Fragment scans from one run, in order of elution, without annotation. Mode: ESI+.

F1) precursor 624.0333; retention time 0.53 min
{"peak_mz": [622.029, 540.005, 477.988, 558.015, 475.993, 393.970, 455.986, 624.033, 413.975, 415.972, 351.959, 541.007],
 "y": [1000, 122, 61, 54, 46, 31, 29, 28, 22, 21, 21, 20]}

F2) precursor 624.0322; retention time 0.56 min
{"peak_mz": [622.029, 540.005, 477.988, 558.016, 393.970, 455.987, 624.031, 475.992, 413.976],
 "y": [1000, 125, 43, 36, 32, 29, 24, 24, 22]}

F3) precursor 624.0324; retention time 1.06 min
{"peak_mz": [622.029, 540.005, 477.988, 558.015, 393.970, 475.992, 624.032, 455.986, 415.972],
 "y": [1000, 115, 49, 43, 34, 32, 27, 25, 22]}

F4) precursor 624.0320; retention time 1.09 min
{"peak_mz": [622.029, 540.004, 477.988, 558.015, 393.968, 624.032, 475.991, 455.986],
 "y": [1000, 122, 48, 37, 29, 28, 25, 23]}

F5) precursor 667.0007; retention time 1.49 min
{"peak_mz": [622.028, 623.030, 540.005, 393.975, 415.979, 624.024, 558.011, 477.990, 622.122],
 "y": [1000, 165, 110, 34, 33, 31, 26, 25, 23]}

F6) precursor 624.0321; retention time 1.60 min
{"peak_mz": [622.029, 540.005, 477.988, 558.015, 393.968, 624.031, 455.985, 475.993],
 "y": [1000, 117, 50, 39, 35, 29, 27, 24]}

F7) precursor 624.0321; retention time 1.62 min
{"peak_mz": [622.029, 540.004, 477.988, 558.014, 475.992, 455.986, 393.970, 624.033, 413.977],
 "y": [1000, 122, 49, 37, 32, 27, 27, 22, 21]}

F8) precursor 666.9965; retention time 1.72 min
{"peak_mz": [622.028, 623.027, 540.000, 558.016, 479.724, 393.967, 291.936, 602.023, 582.006, 622.132, 541.006, 519.993, 455.991, 495.017, 329.973, 168.036, 186.963, 331.962],
 "y": [1000, 153, 125, 52, 42, 33, 33, 29, 28, 26, 25, 24, 24, 23, 23, 21, 21, 21]}

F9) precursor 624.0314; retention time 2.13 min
{"peak_mz": [622.029, 540.005, 477.989, 558.015, 393.969, 475.993, 455.986, 624.031, 415.971],
 "y": [1000, 124, 55, 46, 38, 27, 27, 26, 21]}

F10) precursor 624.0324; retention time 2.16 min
{"peak_mz": [622.029, 540.004, 477.987, 558.015, 393.969, 455.987, 624.030, 475.994],
 "y": [1000, 121, 51, 38, 29, 26, 25, 25]}

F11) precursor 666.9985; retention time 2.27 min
{"peak_mz": [622.028, 623.027, 540.007, 477.989, 624.029, 622.230, 393.972, 558.014, 621.882, 455.982, 602.022, 383.896, 397.740, 524.108, 495.680, 623.093, 395.976, 415.971],
 "y": [1000, 158, 110, 47, 44, 32, 31, 29, 28, 27, 23, 22, 22, 22, 22, 22, 21, 21]}

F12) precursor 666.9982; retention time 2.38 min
{"peak_mz": [622.027, 623.030, 540.004, 602.024, 582.031, 413.978, 477.988, 291.935, 624.033, 531.195, 618.487, 478.319, 500.165, 432.295, 399.439, 475.992, 248.995, 310.853],
 "y": [1000, 195, 112, 50, 44, 40, 40, 36, 36, 31, 30, 29, 29, 28, 27, 26, 26, 25]}

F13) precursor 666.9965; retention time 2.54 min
{"peak_mz": [622.027, 623.027, 540.007, 393.982, 136.064, 558.002, 622.157, 624.029, 575.849, 415.965, 475.992, 413.974, 622.123, 311.954, 554.934, 209.039, 602.028, 125.993],
 "y": [1000, 260, 106, 59, 53, 49, 44, 43, 36, 36, 35, 33, 33, 31, 30, 30, 29, 28]}

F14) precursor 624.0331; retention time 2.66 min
{"peak_mz": [622.029, 540.005, 477.988, 558.016, 455.986, 393.970, 475.992, 624.033],
 "y": [1000, 124, 48, 43, 34, 33, 30, 24]}

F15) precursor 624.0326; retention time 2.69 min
{"peak_mz": [622.029, 540.004, 477.987, 475.992, 558.013, 393.970, 455.986, 624.031, 415.971, 413.976],
 "y": [1000, 134, 46, 40, 37, 35, 29, 26, 23, 22]}

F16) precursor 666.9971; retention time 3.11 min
{"peak_mz": [622.027, 623.034, 540.012, 477.985, 624.041, 351.961, 391.859, 477.931, 622.118, 101.900, 136.058, 267.940, 401.272, 597.363, 187.019, 355.189, 431.766, 187.038],
 "y": [1000, 209, 102, 98, 58, 50, 48, 48, 44, 44, 43, 40, 39, 39, 38, 36, 36, 35]}

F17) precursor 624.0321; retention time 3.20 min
{"peak_mz": [622.029, 540.004, 477.988, 558.015, 475.993, 393.970, 455.986, 413.976, 624.033],
 "y": [1000, 125, 43, 42, 33, 29, 28, 23, 21]}

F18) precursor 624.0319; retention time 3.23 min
{"peak_mz": [622.029, 540.005, 477.987, 558.015, 393.969, 475.992, 541.006, 455.986, 624.031, 413.976],
 "y": [1000, 125, 58, 40, 32, 29, 24, 24, 24, 21]}

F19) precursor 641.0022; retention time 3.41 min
{"peak_mz": [602.018, 483.161, 406.899, 540.007, 637.978, 562.010, 568.370, 520.774, 487.058, 620.030, 356.900, 310.023, 502.009, 583.045, 149.947, 376.802, 433.855, 447.963],
 "y": [1000, 172, 149, 143, 134, 132, 132, 130, 126, 126, 124, 122, 122, 122, 120, 117, 117, 117]}

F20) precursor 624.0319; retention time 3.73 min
{"peak_mz": [622.029, 540.004, 477.988, 558.014, 393.971, 415.970, 475.992, 455.986, 413.976, 624.033],
 "y": [1000, 151, 59, 42, 35, 31, 29, 27, 26, 25]}

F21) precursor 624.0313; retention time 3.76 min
{"peak_mz": [622.029, 540.005, 477.987, 558.016, 393.970, 475.992, 455.986, 413.974, 624.032, 331.953],
 "y": [1000, 113, 50, 45, 39, 32, 30, 27, 24, 21]}

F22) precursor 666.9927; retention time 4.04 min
{"peak_mz": [622.028, 623.028, 540.003, 602.020, 622.155, 186.960, 603.032, 351.961, 475.998, 393.976, 558.011, 621.155, 477.978, 486.067, 624.045, 455.978, 625.042, 558.109],
 "y": [1000, 174, 106, 87, 84, 70, 69, 67, 65, 63, 60, 60, 53, 49, 48, 44, 44, 42]}

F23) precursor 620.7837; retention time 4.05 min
{"peak_mz": [540.005, 477.988, 558.014, 393.969, 455.986, 475.993, 541.009, 413.974, 415.973, 351.959, 331.953, 290.926, 289.942, 395.964, 457.982, 373.964, 478.985, 287.947],
 "y": [1000, 429, 279, 271, 234, 228, 164, 154, 141, 109, 98, 94, 90, 72, 71, 63, 62, 61]}

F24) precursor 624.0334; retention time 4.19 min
{"peak_mz": [622.029, 540.005, 477.989, 558.016, 475.992, 393.970, 413.977, 624.033, 455.987, 415.973],
 "y": [1000, 124, 52, 45, 37, 32, 26, 25, 25, 21]}

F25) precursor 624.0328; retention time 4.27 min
{"peak_mz": [622.029, 540.005, 477.989, 558.015, 393.969, 455.986, 624.032, 475.994, 413.976, 331.954, 541.007],
 "y": [1000, 130, 54, 42, 36, 30, 29, 27, 24, 22, 22]}

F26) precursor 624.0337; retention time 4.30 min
{"peak_mz": [622.029, 540.004, 477.989, 558.015, 475.990, 624.032, 393.970, 455.986, 331.953, 415.970],
 "y": [1000, 127, 63, 44, 34, 33, 30, 24, 21, 21]}

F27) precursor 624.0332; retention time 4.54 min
{"peak_mz": [622.029, 540.005, 477.988, 558.015, 393.970, 475.993, 455.987, 331.951, 624.032, 541.005, 415.972],
 "y": [1000, 116, 56, 44, 38, 36, 35, 27, 25, 23, 21]}

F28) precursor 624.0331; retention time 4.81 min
{"peak_mz": [622.029, 540.005, 477.988, 558.016, 475.993, 624.032, 393.970, 541.006, 455.986, 413.977],
 "y": [1000, 109, 46, 37, 33, 32, 31, 24, 20, 20]}

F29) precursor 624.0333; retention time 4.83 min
{"peak_mz": [622.029, 540.005, 477.988, 558.013, 393.968, 455.987, 475.992, 624.033],
 "y": [1000, 119, 56, 54, 40, 27, 24, 20]}

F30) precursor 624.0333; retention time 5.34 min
{"peak_mz": [622.029, 540.005, 558.015, 477.987, 393.969, 455.985, 624.033, 475.992, 413.974, 541.007, 415.972],
 "y": [1000, 132, 48, 46, 37, 33, 30, 29, 25, 23, 22]}

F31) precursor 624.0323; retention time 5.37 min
{"peak_mz": [622.029, 540.005, 477.988, 558.015, 475.992, 393.970, 455.987, 624.032, 415.973],
 "y": [1000, 128, 63, 36, 35, 32, 28, 25, 21]}

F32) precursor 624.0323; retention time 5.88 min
{"peak_mz": [622.029, 540.004, 477.988, 558.015, 475.992, 393.969, 455.985, 415.970, 624.034, 413.975, 351.960],
 "y": [1000, 129, 60, 42, 37, 34, 34, 24, 22, 21, 20]}

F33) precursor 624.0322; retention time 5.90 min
{"peak_mz": [622.029, 540.004, 477.987, 558.016, 393.969, 475.993, 455.985, 624.032, 415.971, 413.975, 331.952],
 "y": [1000, 128, 60, 41, 41, 33, 30, 28, 26, 21, 20]}

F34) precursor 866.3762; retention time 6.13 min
{"peak_mz": [120.080, 159.090, 129.101, 130.064, 316.133, 193.090, 226.120, 544.734, 131.064, 132.081, 217.079, 820.422, 180.079, 320.142, 408.681, 263.114, 103.057, 413.251],
 "y": [1000, 726, 550, 335, 246, 240, 234, 228, 226, 226, 220, 214, 210, 210, 210, 204, 202, 202]}

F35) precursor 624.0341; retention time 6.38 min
{"peak_mz": [622.029, 540.005, 477.988, 558.015, 475.993, 393.969, 455.985, 624.036, 413.977, 415.973, 541.009],
 "y": [1000, 126, 56, 43, 33, 31, 30, 26, 26, 23, 21]}

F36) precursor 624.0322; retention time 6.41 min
{"peak_mz": [622.029, 540.005, 477.987, 558.016, 475.992, 393.970, 624.034, 413.976, 331.954, 415.971, 455.986],
 "y": [1000, 124, 67, 41, 32, 30, 29, 24, 24, 21, 21]}

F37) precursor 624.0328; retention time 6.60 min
{"peak_mz": [622.029, 540.004, 477.988, 558.015, 455.985, 475.993, 393.969, 541.006, 413.975, 624.034, 415.971],
 "y": [1000, 145, 51, 50, 32, 28, 28, 27, 25, 25, 23]}

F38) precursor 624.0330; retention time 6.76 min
{"peak_mz": [622.029, 540.005, 477.989, 558.015, 393.970, 475.993, 455.987, 413.975, 624.033, 331.953, 415.972],
 "y": [1000, 155, 53, 44, 31, 29, 27, 26, 25, 22, 21]}

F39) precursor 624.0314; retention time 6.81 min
{"peak_mz": [622.029, 540.005, 477.989, 558.016, 393.969, 475.992, 331.953, 455.985, 541.009, 624.032, 415.971, 413.976],
 "y": [1000, 140, 63, 60, 37, 36, 34, 27, 26, 24, 24, 23]}

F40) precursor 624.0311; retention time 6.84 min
{"peak_mz": [622.029, 540.005, 477.989, 558.016, 475.993, 455.987, 393.970, 331.954, 413.975, 624.034, 415.970],
 "y": [1000, 144, 52, 44, 36, 34, 30, 27, 25, 25, 23]}

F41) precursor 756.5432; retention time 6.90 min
{"peak_mz": [136.074, 110.071, 120.080, 129.102, 185.165, 156.076, 209.104, 185.093, 237.132, 159.089, 350.218, 251.151, 141.101, 130.065, 186.091, 438.232, 249.122, 235.111],
 "y": [1000, 908, 836, 696, 432, 416, 393, 375, 332, 316, 300, 293, 288, 286, 283, 278, 277, 275]}

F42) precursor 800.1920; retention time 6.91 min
{"peak_mz": [110.071, 129.101, 120.080, 159.093, 237.129, 209.103, 213.087, 199.107, 136.073, 185.161, 227.106, 157.133, 354.157, 529.267, 502.268, 238.132, 201.127, 252.133],
 "y": [1000, 877, 713, 624, 449, 395, 353, 351, 334, 289, 278, 266, 266, 261, 259, 240, 235, 235]}

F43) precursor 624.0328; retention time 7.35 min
{"peak_mz": [622.029, 540.005, 477.988, 558.015, 475.993, 455.985, 393.970, 624.031, 415.972, 413.977, 331.952],
 "y": [1000, 141, 55, 51, 37, 36, 35, 30, 27, 24, 21]}

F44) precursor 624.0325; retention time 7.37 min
{"peak_mz": [622.029, 540.005, 477.988, 558.016, 393.969, 455.986, 475.993, 413.975, 624.032, 415.971],
 "y": [1000, 133, 59, 52, 44, 31, 31, 29, 23, 21]}

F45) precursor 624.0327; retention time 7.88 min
{"peak_mz": [622.029, 540.005, 477.987, 558.015, 475.992, 393.970, 455.987],
 "y": [1000, 121, 54, 36, 29, 26, 25]}

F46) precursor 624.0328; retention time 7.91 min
{"peak_mz": [622.029, 540.006, 477.988, 558.015, 393.970, 475.992, 455.987, 413.975, 331.954, 624.033, 415.972],
 "y": [1000, 127, 49, 46, 35, 30, 28, 26, 24, 23, 23]}

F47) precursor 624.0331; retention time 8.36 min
{"peak_mz": [622.029, 540.005, 477.988, 558.016, 393.971, 475.993, 455.985, 415.971, 624.034],
 "y": [1000, 128, 53, 42, 39, 36, 31, 24, 21]}

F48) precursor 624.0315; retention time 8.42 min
{"peak_mz": [622.030, 540.005, 477.988, 558.015, 475.994, 455.986, 541.008, 393.970, 415.973, 624.033, 331.954],
 "y": [1000, 124, 57, 51, 34, 30, 27, 26, 25, 25, 20]}

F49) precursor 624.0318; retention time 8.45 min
{"peak_mz": [622.029, 540.005, 477.989, 558.017, 393.969, 624.032, 475.993, 415.971, 413.976, 289.942, 455.985, 541.007],
 "y": [1000, 135, 59, 37, 31, 31, 30, 26, 23, 22, 22, 20]}

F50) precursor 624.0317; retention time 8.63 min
{"peak_mz": [622.029, 540.005, 477.989, 393.970, 558.017, 475.994, 455.987, 413.974, 624.033],
 "y": [1000, 134, 65, 52, 45, 37, 32, 26, 25]}

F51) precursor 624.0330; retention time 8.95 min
{"peak_mz": [622.029, 540.005, 477.989, 558.017, 455.986, 393.969, 415.972, 475.992, 331.954, 624.029],
 "y": [1000, 128, 55, 50, 31, 28, 25, 25, 23, 21]}

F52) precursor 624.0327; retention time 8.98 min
{"peak_mz": [622.029, 540.005, 477.988, 558.015, 393.970, 455.986, 475.992, 624.033, 413.974, 415.974],
 "y": [1000, 124, 51, 47, 34, 34, 30, 29, 27, 23]}

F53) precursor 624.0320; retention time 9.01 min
{"peak_mz": [622.029, 540.006, 477.989, 558.014, 393.970, 624.033, 455.987, 475.993, 413.975, 541.008, 415.972, 331.954],
 "y": [1000, 139, 62, 51, 36, 32, 30, 27, 25, 24, 23, 20]}

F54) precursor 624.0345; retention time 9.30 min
{"peak_mz": [622.029, 540.005, 477.988, 558.016, 475.991, 393.971, 455.987, 413.974, 331.953, 415.971, 624.034, 351.959, 541.007],
 "y": [1000, 131, 63, 47, 46, 39, 36, 33, 29, 27, 25, 22, 21]}

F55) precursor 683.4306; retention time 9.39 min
{"peak_mz": [683.432, 570.083, 433.690, 597.919, 484.264, 136.076, 426.776, 596.719, 282.028, 518.029, 626.876, 286.882, 335.128, 337.169, 522.555, 484.110, 205.019, 461.711],
 "y": [1000, 152, 140, 138, 136, 129, 114, 114, 113, 113, 113, 111, 107, 107, 107, 105, 102, 102]}

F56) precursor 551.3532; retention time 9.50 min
{"peak_mz": [551.354, 301.147, 443.695, 416.446, 107.088, 168.844, 363.112, 153.963, 305.914, 177.017, 273.182, 276.923, 277.135, 280.874, 367.881, 377.239, 436.435, 203.059],
 "y": [1000, 121, 108, 105, 101, 101, 101, 98, 98, 96, 95, 93, 92, 92, 85, 85, 85, 83]}

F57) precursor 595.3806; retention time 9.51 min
{"peak_mz": [595.380, 261.048, 317.131, 329.987, 301.164, 149.017, 431.652, 258.143, 343.196, 320.242, 267.888, 441.800, 449.096, 461.015, 561.256, 507.739, 511.063, 231.117],
 "y": [1000, 216, 194, 151, 140, 134, 129, 121, 119, 117, 110, 108, 108, 106, 106, 104, 104, 102]}

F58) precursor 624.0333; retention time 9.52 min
{"peak_mz": [622.029, 540.005, 477.988, 558.017, 475.993, 393.971, 455.987, 413.975, 624.033, 415.972, 541.007],
 "y": [1000, 127, 48, 39, 39, 34, 27, 27, 26, 25, 21]}

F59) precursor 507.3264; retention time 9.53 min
{"peak_mz": [507.329, 381.187, 201.104, 173.091, 345.797, 397.737, 460.791, 149.024, 291.880, 240.836, 247.246, 262.892, 140.897, 469.776, 119.047, 337.048, 437.374, 191.981],
 "y": [1000, 130, 111, 104, 104, 104, 104, 103, 103, 100, 100, 100, 98, 98, 96, 96, 95, 93]}

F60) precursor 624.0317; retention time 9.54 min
{"peak_mz": [622.028, 540.005, 558.015, 477.987, 475.992, 455.987, 331.954, 393.970, 624.031, 415.973, 351.958],
 "y": [1000, 142, 51, 46, 37, 31, 30, 27, 26, 22, 21]}

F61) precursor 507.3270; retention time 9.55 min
{"peak_mz": [507.329, 391.746, 120.080, 156.017, 117.976, 260.111, 301.141, 504.340, 217.077, 229.835, 288.997, 320.979, 429.313, 254.940, 259.855, 183.061, 308.842, 382.784],
 "y": [1000, 149, 134, 123, 118, 116, 116, 116, 114, 112, 112, 112, 111, 105, 105, 104, 102, 102]}

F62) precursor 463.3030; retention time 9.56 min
{"peak_mz": [463.301, 385.781, 295.874, 158.110, 298.126, 237.146, 248.968, 398.701, 159.041, 203.919, 261.119, 142.058, 135.927, 333.149, 389.063, 199.004, 303.181, 373.138],
 "y": [1000, 146, 132, 128, 124, 122, 122, 122, 117, 115, 113, 112, 110, 108, 108, 104, 104, 104]}

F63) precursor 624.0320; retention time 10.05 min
{"peak_mz": [622.029, 540.005, 477.987, 558.015, 393.970, 475.993, 331.951, 415.973, 624.033, 455.987, 289.942, 413.978, 351.961],
 "y": [1000, 147, 68, 55, 47, 36, 28, 28, 26, 25, 24, 23, 20]}

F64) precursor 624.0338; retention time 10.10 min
{"peak_mz": [622.029, 540.005, 477.989, 558.018, 393.969, 475.995, 413.975, 455.985, 624.032, 415.971],
 "y": [1000, 143, 58, 46, 46, 35, 32, 29, 24, 23]}

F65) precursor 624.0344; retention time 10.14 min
{"peak_mz": [622.029, 540.005, 558.015, 477.988, 475.991, 393.970, 455.987, 541.008, 331.954, 415.972, 624.032],
 "y": [1000, 131, 48, 45, 35, 32, 29, 26, 21, 21, 21]}

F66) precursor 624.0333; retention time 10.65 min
{"peak_mz": [622.029, 540.006, 477.988, 558.016, 393.970, 475.991, 624.035, 455.987, 541.009, 331.952],
 "y": [1000, 166, 63, 46, 34, 33, 31, 27, 25, 21]}

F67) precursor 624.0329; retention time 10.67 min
{"peak_mz": [622.029, 540.006, 558.015, 477.988, 475.993, 455.987, 393.970, 624.032, 331.954, 415.971, 413.977, 289.943],
 "y": [1000, 144, 62, 58, 37, 37, 34, 30, 28, 27, 26, 21]}

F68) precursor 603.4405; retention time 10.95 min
{"peak_mz": [603.441, 158.962, 287.842, 301.145, 149.940, 361.228, 202.018, 169.998, 319.272, 323.219, 345.279, 351.274, 497.098, 351.863, 446.849, 338.213, 434.038, 537.173],
 "y": [1000, 122, 120, 109, 99, 99, 98, 91, 91, 89, 89, 89, 88, 86, 86, 85, 85, 81]}

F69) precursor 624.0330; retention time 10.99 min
{"peak_mz": [622.029, 540.006, 477.989, 558.017, 475.994, 393.967, 455.986, 624.033, 541.007, 331.953, 415.972],
 "y": [1000, 133, 54, 51, 41, 40, 35, 31, 26, 23, 22]}

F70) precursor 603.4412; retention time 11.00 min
{"peak_mz": [603.443, 230.867, 337.132, 601.170, 132.041, 545.387, 535.075, 323.259, 158.968, 438.218, 504.769, 137.068, 371.193, 477.763, 322.270, 118.099, 151.940, 196.954],
 "y": [1000, 162, 151, 144, 135, 135, 133, 129, 127, 127, 127, 120, 120, 120, 118, 111, 111, 111]}

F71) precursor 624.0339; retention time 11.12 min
{"peak_mz": [622.029, 540.006, 477.989, 558.016, 393.969, 475.992, 455.988, 624.031, 413.976, 415.971, 541.007],
 "y": [1000, 134, 55, 48, 36, 33, 30, 30, 28, 25, 24]}

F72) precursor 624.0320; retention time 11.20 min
{"peak_mz": [622.029, 540.006, 477.988, 558.016, 475.994, 393.970, 455.985, 413.976, 331.953, 541.007],
 "y": [1000, 132, 64, 47, 42, 39, 32, 28, 24, 22]}

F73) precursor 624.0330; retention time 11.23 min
{"peak_mz": [622.029, 540.006, 477.988, 558.017, 393.971, 413.975, 624.031, 475.993, 455.984, 415.970, 541.010, 331.953],
 "y": [1000, 135, 56, 45, 31, 30, 30, 28, 27, 22, 22, 21]}

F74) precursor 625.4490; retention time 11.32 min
{"peak_mz": [622.043, 623.046, 540.017, 477.998, 541.019, 393.977, 415.980, 558.028, 331.962, 476.001, 309.957, 413.985, 455.998, 310.161, 351.965],
 "y": [1000, 378, 125, 74, 55, 50, 45, 36, 34, 30, 27, 26, 26, 24, 23]}

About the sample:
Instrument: maXis
Run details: method: aqueous extract, maXis; run type: blank
Title: Human dataset
